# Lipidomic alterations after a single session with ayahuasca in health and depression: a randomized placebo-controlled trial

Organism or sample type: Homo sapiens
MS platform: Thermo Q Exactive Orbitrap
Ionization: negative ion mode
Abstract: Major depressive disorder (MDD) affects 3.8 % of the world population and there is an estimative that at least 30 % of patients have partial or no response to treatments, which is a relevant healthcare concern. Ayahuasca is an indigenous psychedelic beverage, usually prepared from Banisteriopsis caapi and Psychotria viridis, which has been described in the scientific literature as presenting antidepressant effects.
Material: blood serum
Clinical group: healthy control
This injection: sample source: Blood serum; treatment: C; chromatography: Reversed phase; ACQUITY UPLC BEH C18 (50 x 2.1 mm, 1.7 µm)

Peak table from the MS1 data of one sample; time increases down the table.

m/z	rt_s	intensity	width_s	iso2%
255.1239	467	9.3e4	21	-
146.9714	468	1.2e5	11	-
159.1025	468	8.4e4	19	-
431.2282	468	1.2e5	26	-
436.8588	468	8.2e4	13	-
396.1458	469	1.1e5	18	-
356.9767	470	8.8e4	20	-
116.9286	470	7.1e4	33	-
287.1138	470	7.1e4	8	-
149.0094	471	8.2e4	7	-
548.3130	471	7.2e4	7	-
141.0625	471	1.1e5	8	-
146.9597	473	8.6e4	7	-
316.9245	473	8.2e4	16	-
255.9605	473	7.8e4	6	-
251.1481	474	9.2e4	11	-
403.1969	474	8.4e4	11	-
229.1079	474	8.0e4	19	-
375.1661	474	7.3e4	8	-
580.3624	475	2.3e5	10	-
512.8380	475	8.1e4	10	-
470.2603	476	1.1e5	6	-
245.1030	476	8.9e4	8	-
229.1443	476	8.4e4	18	-
430.8352	477	1.2e5	33	-
140.9862	477	1.0e5	13	-
157.0505	477	1.0e5	58	-
301.0777	477	8.7e4	28	-
465.2628	477	1.9e5	12	-
352.9487	477	1.0e5	24	-
287.0445	477	9.7e4	23	-
572.8047	477	8.3e4	30	-
169.0169	477	7.6e4	19	-
588.3069	477	7.4e4	7	-
569.2227	478	1.2e5	38	-
171.0662	478	9.7e4	8	-
396.9835	478	8.0e4	4	-
371.8681	479	1.6e5	11	-
327.2540	479	1.0e5	10	-
283.1553	479	9.9e4	14	-
494.8270	479	9.1e4	18	-
156.0012	480	3.8e5	118	-
271.2280	480	1.3e5	35	-
461.2399	480	9.2e4	15	-
477.3250	480	9.1e4	6	-
183.0328	480	9.0e4	7	-
361.1867	480	8.7e4	7	-
155.0051	480	8.2e4	6	-
381.0334	480	7.3e4	7	-
149.0607	480	7.1e4	7	-
141.0621	480	1.3e5	7	-
389.1820	480	9.5e4	9	-
224.9928	480	9.5e4	13	-
314.9164	480	9.2e4	8	-
182.9886	480	8.3e4	13	-
624.2359	481	2.0e5	27	-
371.1701	481	9.6e4	24	-
391.1973	481	8.8e4	7	-
116.9285	481	8.7e4	5	-
225.1132	481	8.5e4	35	-
467.2863	482	2.6e5	11	-
300.2627	482	1.3e5	7	-
298.2467	482	1.0e5	8	-
350.8502	482	8.8e4	6	-
378.0587	482	8.5e4	13	-
172.9618	482	7.8e4	4	-
345.1554	483	1.8e5	19	-
375.2028	483	1.4e5	12	-
229.1079	483	9.5e4	14	-
343.1760	483	9.2e4	25	-
234.9757	483	8.8e4	5	-
437.0253	483	8.1e4	13	-
660.5532	483	1.7e5	19	-
376.8914	483	8.7e4	21	-
456.8446	483	7.7e4	4	-
598.2195	484	1.3e5	18	-
118.9182	484	1.0e5	6	-
122.0329	484	9.7e4	15	-
159.9756	484	8.8e4	3	-
216.9162	484	8.3e4	8	-
284.0299	485	1.1e5	7	-
301.0778	485	1.1e5	4	-
413.2203	485	8.1e4	7	-
297.1345	485	6.8e4	8	-
311.2954	486	4.0e5	43	-
317.1968	486	1.0e5	17	-
659.5500	486	4.0e5	13	-
465.5744	486	2.6e5	13	-
319.0337	486	1.1e5	29	-
318.9951	486	1.1e5	15	-
529.2686	486	9.3e4	4	-
403.1966	486	9.1e4	11	-
358.9457	486	8.9e4	7	-
289.1292	486	7.3e4	7	-
213.1130	486	7.3e4	6	-
567.2242	487	2.2e5	40	-
317.1604	487	2.0e5	14	-
273.1344	487	1.7e5	21	-
280.2362	487	1.6e5	32	-
241.1445	487	1.2e5	30	-
